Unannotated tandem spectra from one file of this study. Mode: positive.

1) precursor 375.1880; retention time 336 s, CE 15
m/z:375.1871 | rel_int:48
m/z:358.1618 | rel_int:9
m/z:357.1768 | rel_int:7
m/z:244.0932 | rel_int:100
m/z:243.0296 | rel_int:5
m/z:216.0985 | rel_int:5
m/z:210.1072 | rel_int:8
m/z:209.1037 | rel_int:7
m/z:136.0758 | rel_int:6
m/z:133.0610 | rel_int:11

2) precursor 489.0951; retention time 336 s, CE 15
m/z:458.3703 | rel_int:4
m/z:448.0305 | rel_int:6
m/z:447.0721 | rel_int:32
m/z:429.0614 | rel_int:100
m/z:404.0449 | rel_int:7
m/z:360.0525 | rel_int:13
m/z:303.0958 | rel_int:5
m/z:294.0416 | rel_int:8
m/z:178.2251 | rel_int:7

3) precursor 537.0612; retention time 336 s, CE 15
m/z:537.0610 | rel_int:20
m/z:495.0389 | rel_int:46
m/z:477.0283 | rel_int:100
m/z:415.0815 | rel_int:15
m/z:397.0716 | rel_int:27
m/z:372.0531 | rel_int:8
m/z:342.0981 | rel_int:19
m/z:312.0509 | rel_int:16
m/z:302.1605 | rel_int:9
m/z:294.0405 | rel_int:45

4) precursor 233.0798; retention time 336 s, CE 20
m/z:233.0793 | rel_int:35
m/z:209.9859 | rel_int:30
m/z:209.0459 | rel_int:21
m/z:208.0621 | rel_int:97
m/z:207.0544 | rel_int:51
m/z:205.0000 | rel_int:29
m/z:191.0355 | rel_int:61
m/z:189.0438 | rel_int:44
m/z:181.9911 | rel_int:100
m/z:163.0282 | rel_int:77

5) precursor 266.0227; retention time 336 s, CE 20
m/z:248.9964 | rel_int:9
m/z:248.1764 | rel_int:10
m/z:243.0176 | rel_int:10
m/z:242.0115 | rel_int:10
m/z:241.0274 | rel_int:38
m/z:224.0008 | rel_int:100
m/z:205.9906 | rel_int:6
m/z:165.9950 | rel_int:5
m/z:152.0572 | rel_int:6
m/z:134.0603 | rel_int:5

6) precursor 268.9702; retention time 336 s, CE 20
m/z:268.9702 | rel_int:100
m/z:252.0179 | rel_int:11
m/z:245.0108 | rel_int:10
m/z:224.0002 | rel_int:9
m/z:206.1173 | rel_int:14
m/z:205.0886 | rel_int:9
m/z:189.0130 | rel_int:35
m/z:174.9973 | rel_int:9
m/z:121.0276 | rel_int:9
m/z:62.9807 | rel_int:9

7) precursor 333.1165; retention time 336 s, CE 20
m/z:333.1161 | rel_int:75
m/z:309.9009 | rel_int:5
m/z:287.2010 | rel_int:5
m/z:207.0542 | rel_int:16
m/z:189.0435 | rel_int:14
m/z:178.2254 | rel_int:7
m/z:157.0836 | rel_int:100

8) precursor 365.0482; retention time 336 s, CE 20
m/z:365.0485 | rel_int:100
m/z:275.0707 | rel_int:4
m/z:270.0292 | rel_int:5
m/z:252.0179 | rel_int:6
m/z:199.0216 | rel_int:5
m/z:189.1029 | rel_int:8
m/z:189.0661 | rel_int:5
m/z:189.0162 | rel_int:86
m/z:121.0287 | rel_int:5

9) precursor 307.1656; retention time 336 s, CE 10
m/z:307.1655 | rel_int:100
m/z:306.9859 | rel_int:2

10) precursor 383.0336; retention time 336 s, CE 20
m/z:378.0281 | rel_int:22
m/z:360.0176 | rel_int:60
m/z:342.0070 | rel_int:24
m/z:339.0429 | rel_int:56
m/z:303.0951 | rel_int:31
m/z:296.0557 | rel_int:100
m/z:280.0256 | rel_int:17
m/z:278.0451 | rel_int:78
m/z:254.0340 | rel_int:30
m/z:236.0232 | rel_int:11

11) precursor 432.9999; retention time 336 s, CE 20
m/z:353.0416 | rel_int:9
m/z:352.0351 | rel_int:8
m/z:335.0319 | rel_int:14
m/z:312.8355 | rel_int:6
m/z:310.0562 | rel_int:5
m/z:309.0530 | rel_int:50
m/z:294.8247 | rel_int:4
m/z:292.0457 | rel_int:9
m/z:291.0425 | rel_int:100
m/z:290.0344 | rel_int:8

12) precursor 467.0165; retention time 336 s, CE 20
m/z:467.0164 | rel_int:97
m/z:330.9640 | rel_int:100
m/z:312.9534 | rel_int:69
m/z:308.9950 | rel_int:55
m/z:294.9423 | rel_int:8
m/z:290.9844 | rel_int:74
m/z:272.9736 | rel_int:25
m/z:268.9636 | rel_int:23
m/z:250.9531 | rel_int:21
m/z:170.9960 | rel_int:11

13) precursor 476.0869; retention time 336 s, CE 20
m/z:476.0899 | rel_int:100
m/z:454.1300 | rel_int:3
m/z:448.0290 | rel_int:7
m/z:412.1624 | rel_int:3
m/z:396.1325 | rel_int:5
m/z:396.0073 | rel_int:3
m/z:285.1800 | rel_int:3
m/z:251.0806 | rel_int:11
m/z:233.0700 | rel_int:44
m/z:210.9959 | rel_int:3

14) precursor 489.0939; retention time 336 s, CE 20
m/z:447.0714 | rel_int:33
m/z:429.0612 | rel_int:100
m/z:404.0460 | rel_int:5
m/z:360.0525 | rel_int:11
m/z:294.0405 | rel_int:5
m/z:270.0287 | rel_int:6
m/z:252.0180 | rel_int:5

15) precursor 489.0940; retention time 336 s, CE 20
m/z:447.0721 | rel_int:31
m/z:429.0613 | rel_int:100
m/z:385.0725 | rel_int:5
m/z:360.0520 | rel_int:11
m/z:359.0908 | rel_int:4
m/z:312.0516 | rel_int:4
m/z:294.0405 | rel_int:8
m/z:252.0180 | rel_int:6

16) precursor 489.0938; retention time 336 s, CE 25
m/z:447.0720 | rel_int:36
m/z:429.0613 | rel_int:100
m/z:385.0713 | rel_int:10
m/z:378.0635 | rel_int:7
m/z:360.0532 | rel_int:28
m/z:359.0917 | rel_int:20
m/z:312.0509 | rel_int:6
m/z:294.0413 | rel_int:16
m/z:270.0291 | rel_int:30
m/z:252.0184 | rel_int:28

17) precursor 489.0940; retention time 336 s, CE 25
m/z:447.0720 | rel_int:33
m/z:429.0613 | rel_int:100
m/z:385.0704 | rel_int:9
m/z:360.0520 | rel_int:17
m/z:359.0927 | rel_int:18
m/z:312.0507 | rel_int:5
m/z:294.0402 | rel_int:12
m/z:270.0292 | rel_int:32
m/z:252.0184 | rel_int:28
m/z:178.2263 | rel_int:5

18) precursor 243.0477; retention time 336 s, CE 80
m/z:116.9665 | rel_int:6
m/z:91.0545 | rel_int:5
m/z:56.9650 | rel_int:100

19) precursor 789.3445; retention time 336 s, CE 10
m/z:789.3436 | rel_int:10
m/z:643.7966 | rel_int:28
m/z:498.7492 | rel_int:5
m/z:498.2493 | rel_int:13
m/z:417.7252 | rel_int:6
m/z:417.2231 | rel_int:12
m/z:303.0956 | rel_int:6
m/z:292.1033 | rel_int:74
m/z:275.0959 | rel_int:5
m/z:274.0928 | rel_int:100

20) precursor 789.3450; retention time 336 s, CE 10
m/z:789.3428 | rel_int:12
m/z:644.3012 | rel_int:7
m/z:643.7979 | rel_int:17
m/z:498.7510 | rel_int:5
m/z:498.2487 | rel_int:13
m/z:417.2220 | rel_int:15
m/z:293.1067 | rel_int:5
m/z:292.1031 | rel_int:62
m/z:274.0926 | rel_int:100
m/z:218.0428 | rel_int:5

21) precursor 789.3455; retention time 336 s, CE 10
m/z:644.2994 | rel_int:10
m/z:643.7983 | rel_int:19
m/z:562.7734 | rel_int:6
m/z:498.2487 | rel_int:9
m/z:417.2228 | rel_int:13
m/z:303.0954 | rel_int:8
m/z:292.1033 | rel_int:68
m/z:275.0951 | rel_int:5
m/z:274.0926 | rel_int:100
m/z:178.2264 | rel_int:8

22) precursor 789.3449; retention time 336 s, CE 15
m/z:417.2223 | rel_int:18
m/z:303.0951 | rel_int:6
m/z:292.1033 | rel_int:46
m/z:275.0954 | rel_int:8
m/z:274.0925 | rel_int:100
m/z:218.0423 | rel_int:6
m/z:204.0868 | rel_int:9

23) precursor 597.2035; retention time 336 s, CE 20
m/z:597.2047 | rel_int:100
m/z:519.9440 | rel_int:6
m/z:502.0113 | rel_int:7
m/z:421.1255 | rel_int:11
m/z:373.0582 | rel_int:6
m/z:342.0952 | rel_int:8
m/z:84.9610 | rel_int:6
m/z:61.9499 | rel_int:6
m/z:60.9321 | rel_int:6
m/z:54.9217 | rel_int:6

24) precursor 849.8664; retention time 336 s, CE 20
m/z:690.4206 | rel_int:5
m/z:431.1982 | rel_int:5
m/z:430.1936 | rel_int:47
m/z:277.1150 | rel_int:7
m/z:260.1248 | rel_int:5
m/z:243.1091 | rel_int:25
m/z:242.1136 | rel_int:13
m/z:189.0871 | rel_int:100
m/z:172.0716 | rel_int:15
m/z:83.9423 | rel_int:5

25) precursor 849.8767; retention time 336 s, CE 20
m/z:503.6859 | rel_int:5
m/z:431.1959 | rel_int:6
m/z:430.1929 | rel_int:45
m/z:310.9116 | rel_int:5
m/z:277.1158 | rel_int:14
m/z:260.1241 | rel_int:5
m/z:243.1088 | rel_int:20
m/z:242.1136 | rel_int:18
m/z:189.0870 | rel_int:100
m/z:172.0715 | rel_int:11

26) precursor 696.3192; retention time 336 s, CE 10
m/z:696.3187 | rel_int:100
m/z:532.9404 | rel_int:6
m/z:466.4297 | rel_int:5
m/z:304.1507 | rel_int:6
m/z:292.1034 | rel_int:11
m/z:274.0926 | rel_int:18
m/z:236.8647 | rel_int:5
m/z:217.2398 | rel_int:5
m/z:178.2260 | rel_int:11
m/z:108.0444 | rel_int:5

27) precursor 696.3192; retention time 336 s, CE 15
m/z:696.3185 | rel_int:100
m/z:624.5256 | rel_int:3
m/z:542.5248 | rel_int:3
m/z:470.4455 | rel_int:3
m/z:442.2141 | rel_int:3
m/z:218.8869 | rel_int:3
m/z:218.0430 | rel_int:13
m/z:208.8524 | rel_int:3
m/z:178.2292 | rel_int:7
m/z:127.0799 | rel_int:3

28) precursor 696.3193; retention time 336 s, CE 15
m/z:696.3184 | rel_int:100
m/z:683.1302 | rel_int:5
m/z:424.0016 | rel_int:5
m/z:384.4128 | rel_int:5
m/z:375.9389 | rel_int:5
m/z:313.2278 | rel_int:5
m/z:274.0931 | rel_int:5
m/z:241.2203 | rel_int:5
m/z:218.0432 | rel_int:7
m/z:178.2291 | rel_int:7

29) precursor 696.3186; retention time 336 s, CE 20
m/z:696.3179 | rel_int:100
m/z:690.6473 | rel_int:8
m/z:502.0922 | rel_int:8
m/z:482.9924 | rel_int:8
m/z:347.1934 | rel_int:9
m/z:292.1029 | rel_int:8
m/z:274.0923 | rel_int:22
m/z:187.1077 | rel_int:14
m/z:178.2219 | rel_int:36
m/z:129.1021 | rel_int:8

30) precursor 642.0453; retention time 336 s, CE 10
m/z:642.0447 | rel_int:100
m/z:610.5313 | rel_int:19
m/z:610.2812 | rel_int:27
m/z:610.0284 | rel_int:36
m/z:535.4008 | rel_int:7
m/z:514.9208 | rel_int:6
m/z:486.6655 | rel_int:15
m/z:312.1296 | rel_int:9
m/z:178.2249 | rel_int:18
m/z:129.0661 | rel_int:6

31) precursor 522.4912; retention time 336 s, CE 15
m/z:522.4912 | rel_int:35
m/z:518.7388 | rel_int:17
m/z:518.4898 | rel_int:38
m/z:518.2391 | rel_int:65
m/z:517.9883 | rel_int:68
m/z:454.4673 | rel_int:16
m/z:454.2170 | rel_int:29
m/z:202.1191 | rel_int:21
m/z:187.1082 | rel_int:37
m/z:70.0654 | rel_int:100

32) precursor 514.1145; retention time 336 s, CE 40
m/z:294.0655 | rel_int:16
m/z:293.0813 | rel_int:18
m/z:276.0549 | rel_int:100
m/z:275.0709 | rel_int:31
m/z:258.0443 | rel_int:28
m/z:257.0601 | rel_int:4
m/z:252.0550 | rel_int:12
m/z:234.0443 | rel_int:25
m/z:222.0446 | rel_int:6

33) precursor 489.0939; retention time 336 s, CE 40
m/z:359.0923 | rel_int:13
m/z:270.0288 | rel_int:91
m/z:252.0184 | rel_int:100
m/z:244.0495 | rel_int:18
m/z:234.0080 | rel_int:12
m/z:226.9993 | rel_int:11
m/z:226.0390 | rel_int:94
m/z:208.0287 | rel_int:38
m/z:197.0123 | rel_int:5
m/z:121.0286 | rel_int:12

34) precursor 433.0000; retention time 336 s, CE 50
m/z:291.0421 | rel_int:13
m/z:250.0159 | rel_int:63
m/z:224.0002 | rel_int:100
m/z:222.0210 | rel_int:14
m/z:220.0053 | rel_int:10
m/z:214.8676 | rel_int:11
m/z:180.9945 | rel_int:17
m/z:178.9785 | rel_int:15
m/z:157.9894 | rel_int:15
m/z:107.0487 | rel_int:63

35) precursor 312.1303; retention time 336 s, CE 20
m/z:180.0882 | rel_int:100

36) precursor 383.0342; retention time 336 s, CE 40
m/z:272.0446 | rel_int:12
m/z:257.0095 | rel_int:6
m/z:254.0339 | rel_int:100
m/z:238.0391 | rel_int:4
m/z:236.0233 | rel_int:48
m/z:224.0008 | rel_int:17
m/z:218.0127 | rel_int:6
m/z:134.0603 | rel_int:10
m/z:116.9973 | rel_int:4

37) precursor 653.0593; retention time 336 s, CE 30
m/z:396.0583 | rel_int:38
m/z:379.0511 | rel_int:6
m/z:378.0476 | rel_int:100
m/z:270.0259 | rel_int:24
m/z:252.0154 | rel_int:14

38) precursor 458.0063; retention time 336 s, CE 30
m/z:396.0597 | rel_int:20
m/z:378.0489 | rel_int:37
m/z:352.0694 | rel_int:7
m/z:288.0379 | rel_int:6
m/z:271.0308 | rel_int:6
m/z:270.0273 | rel_int:100
m/z:252.0166 | rel_int:41
m/z:226.0373 | rel_int:6
m/z:219.0162 | rel_int:5
m/z:121.0264 | rel_int:6

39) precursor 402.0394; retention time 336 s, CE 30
m/z:360.0178 | rel_int:8
m/z:296.0558 | rel_int:71
m/z:278.0453 | rel_int:48
m/z:272.0446 | rel_int:14
m/z:256.0255 | rel_int:18
m/z:254.0340 | rel_int:100
m/z:254.0121 | rel_int:9
m/z:236.0235 | rel_int:46
m/z:207.0542 | rel_int:9
m/z:189.0440 | rel_int:7

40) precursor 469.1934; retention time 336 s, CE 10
m/z:469.1931 | rel_int:100

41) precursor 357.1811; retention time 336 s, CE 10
m/z:357.2112 | rel_int:1
m/z:357.1810 | rel_int:100

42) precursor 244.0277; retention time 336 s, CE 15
m/z:244.0278 | rel_int:91
m/z:164.0709 | rel_int:100

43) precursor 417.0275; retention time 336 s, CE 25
m/z:417.0274 | rel_int:13
m/z:337.0705 | rel_int:43
m/z:319.0600 | rel_int:15
m/z:293.0807 | rel_int:35
m/z:282.9905 | rel_int:19
m/z:276.0731 | rel_int:10
m/z:276.0543 | rel_int:58
m/z:275.0701 | rel_int:100
m/z:258.0435 | rel_int:9
m/z:203.0337 | rel_int:8

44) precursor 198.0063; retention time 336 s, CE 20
m/z:198.0067 | rel_int:9
m/z:193.0009 | rel_int:14
m/z:190.0754 | rel_int:9
m/z:174.9903 | rel_int:100
m/z:157.9750 | rel_int:9
m/z:156.9798 | rel_int:11
m/z:146.9954 | rel_int:29
m/z:135.1001 | rel_int:7
m/z:128.9848 | rel_int:17
m/z:115.9644 | rel_int:8

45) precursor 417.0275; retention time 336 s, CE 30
m/z:337.0706 | rel_int:13
m/z:294.0648 | rel_int:7
m/z:293.0807 | rel_int:28
m/z:282.9905 | rel_int:15
m/z:277.0576 | rel_int:10
m/z:276.0543 | rel_int:100
m/z:275.0701 | rel_int:92
m/z:258.0435 | rel_int:16
m/z:242.1001 | rel_int:8
m/z:203.0336 | rel_int:15

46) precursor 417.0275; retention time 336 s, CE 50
m/z:294.0647 | rel_int:17
m/z:276.0542 | rel_int:100
m/z:258.0435 | rel_int:50
m/z:234.0435 | rel_int:61
m/z:222.0434 | rel_int:15
m/z:203.0336 | rel_int:28
m/z:142.0172 | rel_int:24
m/z:134.0121 | rel_int:32
m/z:116.0015 | rel_int:51
m/z:97.9910 | rel_int:23

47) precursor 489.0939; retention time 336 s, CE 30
m/z:447.0718 | rel_int:19
m/z:429.0612 | rel_int:62
m/z:385.0714 | rel_int:14
m/z:377.1025 | rel_int:14
m/z:360.0525 | rel_int:18
m/z:359.0919 | rel_int:44
m/z:294.0411 | rel_int:13
m/z:270.0290 | rel_int:95
m/z:252.0184 | rel_int:100
m/z:226.0390 | rel_int:18

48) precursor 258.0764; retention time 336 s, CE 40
m/z:234.0652 | rel_int:6
m/z:216.0546 | rel_int:11
m/z:208.0858 | rel_int:9
m/z:190.0753 | rel_int:100
m/z:172.0647 | rel_int:76
m/z:154.0542 | rel_int:5
m/z:83.0494 | rel_int:5
m/z:70.0290 | rel_int:6
m/z:56.9650 | rel_int:12

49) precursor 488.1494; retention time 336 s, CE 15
m/z:488.1489 | rel_int:100
m/z:312.1169 | rel_int:6

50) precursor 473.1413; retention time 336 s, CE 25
m/z:169.0611 | rel_int:100

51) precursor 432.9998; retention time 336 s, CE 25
m/z:335.0319 | rel_int:8
m/z:310.0563 | rel_int:5
m/z:309.0531 | rel_int:47
m/z:292.0455 | rel_int:11
m/z:291.0424 | rel_int:100
m/z:290.0344 | rel_int:11
m/z:224.0002 | rel_int:7

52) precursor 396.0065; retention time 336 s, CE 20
m/z:334.0600 | rel_int:13
m/z:316.0497 | rel_int:43
m/z:305.9957 | rel_int:35
m/z:290.0700 | rel_int:11
m/z:287.9851 | rel_int:100
m/z:269.9745 | rel_int:19
m/z:252.0400 | rel_int:9
m/z:220.1180 | rel_int:15
m/z:208.0282 | rel_int:12
m/z:201.0076 | rel_int:18

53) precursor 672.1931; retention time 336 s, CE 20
m/z:427.2138 | rel_int:9
m/z:426.2104 | rel_int:100
m/z:250.1775 | rel_int:15
m/z:58.0615 | rel_int:11

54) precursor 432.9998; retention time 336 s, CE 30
m/z:311.8273 | rel_int:5
m/z:309.0531 | rel_int:39
m/z:292.0456 | rel_int:11
m/z:291.0425 | rel_int:100
m/z:290.0344 | rel_int:15
m/z:250.0160 | rel_int:13
m/z:224.0001 | rel_int:20
m/z:214.8680 | rel_int:10
m/z:142.9382 | rel_int:6

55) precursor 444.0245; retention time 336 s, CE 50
m/z:303.0182 | rel_int:13
m/z:239.9945 | rel_int:18
m/z:223.9995 | rel_int:100
m/z:210.9917 | rel_int:28
m/z:194.9966 | rel_int:53
m/z:183.9806 | rel_int:19
m/z:182.9966 | rel_int:15
m/z:166.9778 | rel_int:15
m/z:134.0587 | rel_int:95
m/z:121.0270 | rel_int:64

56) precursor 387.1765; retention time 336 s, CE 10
m/z:387.1762 | rel_int:100
m/z:327.9688 | rel_int:2
m/z:308.0444 | rel_int:1
m/z:264.0066 | rel_int:1
m/z:211.1442 | rel_int:8
m/z:174.9915 | rel_int:1

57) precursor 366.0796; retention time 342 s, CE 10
m/z:366.0796 | rel_int:100
m/z:269.9259 | rel_int:2
m/z:204.0861 | rel_int:2
m/z:191.0503 | rel_int:2
m/z:190.0854 | rel_int:3
m/z:190.0468 | rel_int:41

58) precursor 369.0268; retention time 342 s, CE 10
m/z:369.0268 | rel_int:100
m/z:328.0397 | rel_int:3
m/z:325.0146 | rel_int:1
m/z:321.0057 | rel_int:2
m/z:302.9947 | rel_int:3
m/z:266.9951 | rel_int:2
m/z:257.9725 | rel_int:1
m/z:234.9900 | rel_int:2
m/z:193.0972 | rel_int:1
m/z:177.0543 | rel_int:1

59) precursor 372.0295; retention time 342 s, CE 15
m/z:372.0255 | rel_int:7
m/z:348.9778 | rel_int:10
m/z:330.9671 | rel_int:20
m/z:330.0074 | rel_int:100
m/z:311.9967 | rel_int:94
m/z:267.0054 | rel_int:10
m/z:266.0453 | rel_int:18
m/z:251.0103 | rel_int:17
m/z:248.0346 | rel_int:23
m/z:223.9995 | rel_int:9

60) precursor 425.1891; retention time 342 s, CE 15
m/z:402.0424 | rel_int:13
m/z:384.0319 | rel_int:11
m/z:342.0215 | rel_int:7
m/z:341.0174 | rel_int:4
m/z:324.0117 | rel_int:6
m/z:312.1301 | rel_int:100
m/z:249.0732 | rel_int:6
m/z:189.0757 | rel_int:4
m/z:180.0880 | rel_int:82
m/z:151.0388 | rel_int:5

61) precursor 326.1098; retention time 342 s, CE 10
m/z:326.1098 | rel_int:100
m/z:194.0673 | rel_int:15

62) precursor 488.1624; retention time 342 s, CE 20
m/z:488.1629 | rel_int:7
m/z:180.0882 | rel_int:100

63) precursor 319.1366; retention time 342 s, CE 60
m/z:223.0866 | rel_int:5
m/z:222.0784 | rel_int:8
m/z:215.9896 | rel_int:4
m/z:211.0867 | rel_int:100
m/z:198.0788 | rel_int:5
m/z:95.0856 | rel_int:5
m/z:86.0963 | rel_int:4
m/z:81.0698 | rel_int:4
m/z:69.0699 | rel_int:4
m/z:56.9647 | rel_int:4

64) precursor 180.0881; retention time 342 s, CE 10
m/z:180.0882 | rel_int:100
m/z:105.0337 | rel_int:1

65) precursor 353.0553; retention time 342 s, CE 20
m/z:353.0553 | rel_int:100
m/z:335.0435 | rel_int:10
m/z:311.0921 | rel_int:12
m/z:295.0495 | rel_int:7
m/z:293.0815 | rel_int:9
m/z:293.0338 | rel_int:9
m/z:237.0290 | rel_int:21
m/z:219.0180 | rel_int:54
m/z:201.0077 | rel_int:13
m/z:143.0021 | rel_int:10

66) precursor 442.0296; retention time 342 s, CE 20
m/z:419.0121 | rel_int:7
m/z:401.0021 | rel_int:100
m/z:382.9915 | rel_int:6
m/z:339.0015 | rel_int:10
m/z:320.9910 | rel_int:19
m/z:284.9906 | rel_int:5

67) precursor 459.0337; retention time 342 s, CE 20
m/z:301.0130 | rel_int:28
m/z:290.9912 | rel_int:100
m/z:283.0018 | rel_int:31
m/z:272.9805 | rel_int:15
m/z:262.9962 | rel_int:16
m/z:204.9907 | rel_int:29
m/z:202.9753 | rel_int:34
m/z:197.0923 | rel_int:11
m/z:186.9800 | rel_int:11
m/z:174.9805 | rel_int:35

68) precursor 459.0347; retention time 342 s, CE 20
m/z:301.0126 | rel_int:37
m/z:290.9917 | rel_int:100
m/z:283.0019 | rel_int:34
m/z:272.9816 | rel_int:14
m/z:262.9968 | rel_int:13
m/z:230.9702 | rel_int:17
m/z:204.9909 | rel_int:33
m/z:202.9755 | rel_int:36
m/z:186.9805 | rel_int:17
m/z:174.9804 | rel_int:42

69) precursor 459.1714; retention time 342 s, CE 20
m/z:441.1635 | rel_int:4
m/z:326.1347 | rel_int:52
m/z:298.1399 | rel_int:23
m/z:283.0746 | rel_int:22
m/z:263.0873 | rel_int:6
m/z:245.0769 | rel_int:18
m/z:197.0922 | rel_int:100
m/z:194.0271 | rel_int:32
m/z:102.0551 | rel_int:52
m/z:84.0446 | rel_int:4

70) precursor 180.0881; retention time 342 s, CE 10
m/z:180.0882 | rel_int:100
m/z:105.0338 | rel_int:1

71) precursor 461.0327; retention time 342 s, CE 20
m/z:419.0135 | rel_int:10
m/z:401.0021 | rel_int:100
m/z:339.0021 | rel_int:5
m/z:320.9907 | rel_int:9
m/z:311.0022 | rel_int:5
m/z:303.0872 | rel_int:13
m/z:303.0131 | rel_int:22
m/z:292.9924 | rel_int:34
m/z:285.0027 | rel_int:8
m/z:204.9761 | rel_int:6

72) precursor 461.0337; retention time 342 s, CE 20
m/z:419.0128 | rel_int:8
m/z:401.0013 | rel_int:100
m/z:320.9903 | rel_int:6
m/z:311.0027 | rel_int:6
m/z:303.0865 | rel_int:19
m/z:303.0129 | rel_int:19
m/z:292.9916 | rel_int:33
m/z:285.0759 | rel_int:7
m/z:285.0038 | rel_int:8
m/z:204.9753 | rel_int:8

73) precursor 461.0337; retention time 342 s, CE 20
m/z:419.0135 | rel_int:12
m/z:401.0021 | rel_int:100
m/z:399.0137 | rel_int:9
m/z:339.0020 | rel_int:7
m/z:303.0876 | rel_int:6
m/z:303.0139 | rel_int:20
m/z:292.9921 | rel_int:38
m/z:285.0027 | rel_int:9
m/z:283.9707 | rel_int:8
m/z:204.9763 | rel_int:8

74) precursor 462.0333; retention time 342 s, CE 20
m/z:402.0020 | rel_int:70
m/z:312.0003 | rel_int:30
m/z:304.0107 | rel_int:48
m/z:293.9899 | rel_int:100
m/z:286.0006 | rel_int:16
m/z:265.9945 | rel_int:25
m/z:223.9843 | rel_int:20
m/z:207.9893 | rel_int:23
m/z:205.9735 | rel_int:50
m/z:177.9784 | rel_int:24

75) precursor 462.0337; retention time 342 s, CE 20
m/z:402.0020 | rel_int:76
m/z:312.0005 | rel_int:41
m/z:304.0115 | rel_int:52
m/z:293.9898 | rel_int:100
m/z:286.0023 | rel_int:20
m/z:265.9954 | rel_int:30
m/z:223.9843 | rel_int:17
m/z:207.9892 | rel_int:27
m/z:205.9737 | rel_int:45
m/z:177.9786 | rel_int:23

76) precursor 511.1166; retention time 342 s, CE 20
m/z:436.0845 | rel_int:100
m/z:408.0891 | rel_int:22
m/z:394.0735 | rel_int:47
m/z:390.0791 | rel_int:8
m/z:376.0632 | rel_int:8
m/z:349.0525 | rel_int:8
m/z:348.0866 | rel_int:5
m/z:340.0638 | rel_int:22
m/z:245.0586 | rel_int:7
m/z:237.0362 | rel_int:35

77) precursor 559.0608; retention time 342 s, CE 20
m/z:401.0389 | rel_int:10
m/z:391.0187 | rel_int:100
m/z:383.0290 | rel_int:35
m/z:349.0089 | rel_int:35
m/z:330.9979 | rel_int:92
m/z:303.0025 | rel_int:22
m/z:293.0182 | rel_int:8
m/z:275.0084 | rel_int:37
m/z:232.9971 | rel_int:14
m/z:214.9868 | rel_int:8

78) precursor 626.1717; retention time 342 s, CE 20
m/z:626.1725 | rel_int:14
m/z:450.1395 | rel_int:37
m/z:282.0974 | rel_int:100
m/z:144.0655 | rel_int:5

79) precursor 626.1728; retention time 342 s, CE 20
m/z:626.1729 | rel_int:12
m/z:450.1406 | rel_int:30
m/z:282.0978 | rel_int:100

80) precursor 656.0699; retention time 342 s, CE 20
m/z:516.0817 | rel_int:27
m/z:443.0613 | rel_int:23
m/z:401.0388 | rel_int:49
m/z:400.0820 | rel_int:19
m/z:383.0279 | rel_int:31
m/z:366.0504 | rel_int:26
m/z:348.0388 | rel_int:100
m/z:346.0374 | rel_int:17
m/z:275.0185 | rel_int:43
m/z:178.2249 | rel_int:14

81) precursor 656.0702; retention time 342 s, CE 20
m/z:516.0820 | rel_int:25
m/z:443.0624 | rel_int:18
m/z:401.0392 | rel_int:46
m/z:400.0814 | rel_int:19
m/z:383.0284 | rel_int:33
m/z:366.0500 | rel_int:18
m/z:348.0394 | rel_int:100
m/z:306.0286 | rel_int:13
m/z:293.0289 | rel_int:12
m/z:275.0186 | rel_int:35

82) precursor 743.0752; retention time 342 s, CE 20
m/z:417.0122 | rel_int:11
m/z:399.0011 | rel_int:100
m/z:380.9891 | rel_int:7
m/z:355.0122 | rel_int:5
m/z:337.0017 | rel_int:7
m/z:318.9895 | rel_int:6
m/z:282.9899 | rel_int:5

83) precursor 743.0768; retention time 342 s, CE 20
m/z:417.0123 | rel_int:13
m/z:399.0016 | rel_int:100
m/z:380.9922 | rel_int:5
m/z:355.0126 | rel_int:8
m/z:337.0007 | rel_int:5
m/z:318.9904 | rel_int:5

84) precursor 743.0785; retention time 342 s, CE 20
m/z:417.0117 | rel_int:8
m/z:399.0009 | rel_int:100
m/z:380.9909 | rel_int:6
m/z:337.0008 | rel_int:8
m/z:318.9907 | rel_int:4
m/z:282.9899 | rel_int:6

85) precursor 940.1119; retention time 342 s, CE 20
m/z:516.0805 | rel_int:20
m/z:419.0518 | rel_int:8
m/z:409.0290 | rel_int:10
m/z:401.0390 | rel_int:100
m/z:391.0186 | rel_int:71
m/z:383.0288 | rel_int:28
m/z:366.0496 | rel_int:18
m/z:348.0390 | rel_int:46
m/z:341.0176 | rel_int:15
m/z:330.9976 | rel_int:14

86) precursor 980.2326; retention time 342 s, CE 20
m/z:440.0732 | rel_int:4
m/z:423.0649 | rel_int:4
m/z:422.0634 | rel_int:5
m/z:384.1150 | rel_int:100
m/z:252.0731 | rel_int:5

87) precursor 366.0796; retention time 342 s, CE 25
m/z:190.0851 | rel_int:11
m/z:190.0464 | rel_int:100
m/z:138.0536 | rel_int:4

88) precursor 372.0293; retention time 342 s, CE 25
m/z:330.0073 | rel_int:28
m/z:311.9967 | rel_int:29
m/z:287.9855 | rel_int:19
m/z:266.0453 | rel_int:64
m/z:251.0103 | rel_int:21
m/z:248.0347 | rel_int:100
m/z:230.0241 | rel_int:53
m/z:226.0152 | rel_int:23
m/z:224.0235 | rel_int:57
m/z:206.0129 | rel_int:41

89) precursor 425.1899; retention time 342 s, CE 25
m/z:342.0225 | rel_int:5
m/z:312.1307 | rel_int:8
m/z:249.1240 | rel_int:5
m/z:249.0736 | rel_int:8
m/z:180.0882 | rel_int:100
m/z:151.0389 | rel_int:10

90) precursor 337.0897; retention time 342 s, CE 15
m/z:337.0897 | rel_int:100
m/z:143.0163 | rel_int:1

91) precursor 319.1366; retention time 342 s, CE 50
m/z:223.0869 | rel_int:10
m/z:222.0789 | rel_int:5
m/z:211.0866 | rel_int:100
m/z:208.9530 | rel_int:5
m/z:115.0366 | rel_int:7
m/z:109.0761 | rel_int:5
m/z:86.0966 | rel_int:5

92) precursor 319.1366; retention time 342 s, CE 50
m/z:227.0892 | rel_int:6
m/z:223.0867 | rel_int:12
m/z:211.0867 | rel_int:100
m/z:208.9534 | rel_int:6
m/z:168.9579 | rel_int:5
m/z:151.0389 | rel_int:5
m/z:143.0162 | rel_int:9
m/z:115.0365 | rel_int:6
m/z:86.0964 | rel_int:6
m/z:56.9648 | rel_int:5

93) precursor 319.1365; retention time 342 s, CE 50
m/z:241.0973 | rel_int:5
m/z:227.0892 | rel_int:8
m/z:223.0868 | rel_int:8
m/z:222.0787 | rel_int:7
m/z:211.0868 | rel_int:100
m/z:208.9531 | rel_int:8
m/z:151.0390 | rel_int:6
m/z:143.0161 | rel_int:10
m/z:115.0366 | rel_int:8
m/z:86.0965 | rel_int:6

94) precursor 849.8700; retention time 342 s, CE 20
m/z:430.1937 | rel_int:49
m/z:408.4616 | rel_int:5
m/z:334.1118 | rel_int:15
m/z:312.1310 | rel_int:12
m/z:260.1239 | rel_int:9
m/z:243.1089 | rel_int:27
m/z:242.1137 | rel_int:15
m/z:189.0872 | rel_int:100
m/z:180.0882 | rel_int:15
m/z:172.0720 | rel_int:16

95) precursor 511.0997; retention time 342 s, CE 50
m/z:335.0672 | rel_int:40
m/z:293.0568 | rel_int:35
m/z:276.0303 | rel_int:4
m/z:248.0352 | rel_int:100
m/z:247.0510 | rel_int:39
m/z:206.0247 | rel_int:48
m/z:204.0091 | rel_int:94
m/z:152.0320 | rel_int:30
m/z:151.0387 | rel_int:7

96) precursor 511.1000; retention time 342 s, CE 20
m/z:511.0998 | rel_int:17
m/z:335.0676 | rel_int:100

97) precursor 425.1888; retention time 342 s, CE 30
m/z:286.0319 | rel_int:4
m/z:180.0879 | rel_int:100
m/z:151.0389 | rel_int:5

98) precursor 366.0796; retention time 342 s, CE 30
m/z:288.0208 | rel_int:6
m/z:190.0851 | rel_int:23
m/z:190.0463 | rel_int:100
m/z:138.0535 | rel_int:12
m/z:126.0533 | rel_int:4
m/z:113.9993 | rel_int:4

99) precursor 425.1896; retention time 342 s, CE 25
m/z:312.1305 | rel_int:7
m/z:180.0882 | rel_int:100

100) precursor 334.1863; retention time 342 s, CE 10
m/z:334.1863 | rel_int:100
m/z:311.0012 | rel_int:1
m/z:287.9854 | rel_int:1
m/z:257.1024 | rel_int:1

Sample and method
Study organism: Homo sapiens
Project: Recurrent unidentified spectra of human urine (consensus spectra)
